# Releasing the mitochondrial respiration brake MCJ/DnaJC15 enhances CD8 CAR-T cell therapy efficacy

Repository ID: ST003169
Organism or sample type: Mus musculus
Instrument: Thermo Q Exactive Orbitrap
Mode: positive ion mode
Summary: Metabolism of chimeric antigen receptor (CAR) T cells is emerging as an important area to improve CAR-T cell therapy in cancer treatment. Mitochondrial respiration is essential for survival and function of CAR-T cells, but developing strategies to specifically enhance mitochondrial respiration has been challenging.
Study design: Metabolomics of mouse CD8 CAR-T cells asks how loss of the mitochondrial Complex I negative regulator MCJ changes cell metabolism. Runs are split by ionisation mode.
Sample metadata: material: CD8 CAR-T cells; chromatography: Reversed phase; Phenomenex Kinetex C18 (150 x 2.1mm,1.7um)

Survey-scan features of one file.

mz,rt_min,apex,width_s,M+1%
836.909,1.74,5.3e4,1,-
894.775,1.74,3.8e4,1,-
417.549,1.75,5.9e5,1,28
621.069,1.75,2.5e5,1,-
705.941,1.75,2.2e5,1,-
232.154,1.75,1.5e5,2,-
823.596,1.75,1.4e5,1,84
823.430,1.75,1.1e5,1,123
572.270,1.75,8.1e4,1,-
837.075,1.75,4.8e4,1,-
706.227,1.75,2.2e5,1,-
706.083,1.75,2.0e5,1,-
420.571,1.75,1.8e5,1,57
706.370,1.75,1.8e5,1,-
716.396,1.75,1.3e5,1,79
617.949,1.75,1.2e5,1,-
618.074,1.75,1.0e5,1,-
424.137,1.75,9.8e4,2,-
116.547,1.75,9.4e4,1,-
444.250,1.75,9.4e4,1,-
706.513,1.75,9.1e4,1,-
128.055,1.75,8.0e4,1,-
618.199,1.75,8.0e4,1,-
617.824,1.75,6.4e4,1,117
823.261,1.75,5.5e4,2,-
708.512,1.75,5.5e4,1,-
382.126,1.75,5.4e4,1,-
299.126,1.75,4.9e4,1,-
708.654,1.75,4.0e4,1,-
201.073,1.75,3.0e5,1,-
398.158,1.75,2.7e5,2,21
117.091,1.75,2.1e5,1,-
282.661,1.75,1.6e5,1,-
152.128,1.75,1.4e5,1,-
219.054,1.75,1.2e5,1,-
211.122,1.75,9.1e4,1,-
229.155,1.75,8.5e4,2,-
382.162,1.75,7.7e4,2,-
429.234,1.75,7.5e4,1,-
442.147,1.75,7.2e4,1,-
221.577,1.75,6.5e4,1,-
137.041,1.75,5.2e4,1,-
196.118,1.75,4.5e4,1,-
150.128,1.75,3.6e4,1,-
256.175,1.76,1.0e6,1,9
284.207,1.76,7.5e5,1,12
248.095,1.76,2.7e5,1,-
275.110,1.76,2.5e5,1,-
384.178,1.76,2.1e5,2,-
102.128,1.76,1.2e5,2,-
112.520,1.76,1.1e5,4,-
270.155,1.76,7.2e4,1,-
412.137,1.76,6.9e4,2,-
277.105,1.76,6.2e4,1,-
146.118,1.76,5.3e4,2,-
354.131,1.76,4.7e4,1,-
400.173,1.76,4.5e4,1,-
222.149,1.76,4.2e4,1,-
393.223,1.76,3.9e4,1,-
562.099,1.76,2.2e5,1,-
84.044,1.76,1.8e5,2,-
231.120,1.76,1.7e5,3,-
99.014,1.76,1.3e5,3,-
187.094,1.76,1.2e5,1,-
440.204,1.76,1.1e5,2,-
165.112,1.76,1.0e5,1,-
253.128,1.76,1.0e5,1,-
452.168,1.76,5.8e4,3,-
406.160,1.76,5.5e4,1,-
258.113,1.76,4.4e4,1,-
101.012,1.76,4.3e4,2,-
88.076,1.76,4.1e4,1,-
243.084,1.76,3.6e4,2,-
300.202,1.77,1.0e6,1,13
283.175,1.77,7.7e5,1,11
305.157,1.77,4.8e5,1,10
425.215,1.77,4.4e5,63,-
468.750,1.77,3.2e5,1,47
562.300,1.77,3.2e5,2,-
231.170,1.77,3.1e5,2,-
562.500,1.77,2.5e5,1,-
468.583,1.77,1.9e5,1,124
74.096,1.77,1.7e5,1,-
410.157,1.77,1.4e5,2,-
328.233,1.77,1.4e5,1,-
562.700,1.77,1.2e5,1,-
438.153,1.77,9.6e4,2,-
414.152,1.77,8.6e4,2,-
446.587,1.77,8.4e4,1,-
140.068,1.77,7.7e4,11,-
526.956,1.77,6.6e4,1,149
454.184,1.77,6.3e4,1,-
275.197,1.77,6.2e4,1,-
562.901,1.77,6.1e4,1,-
178.134,1.77,4.7e4,1,-
229.104,1.77,4.7e4,1,-
90.507,1.77,1.0e6,5,-
275.142,1.77,3.8e5,1,-
314.181,1.77,1.4e5,1,-
396.142,1.77,1.4e5,3,-
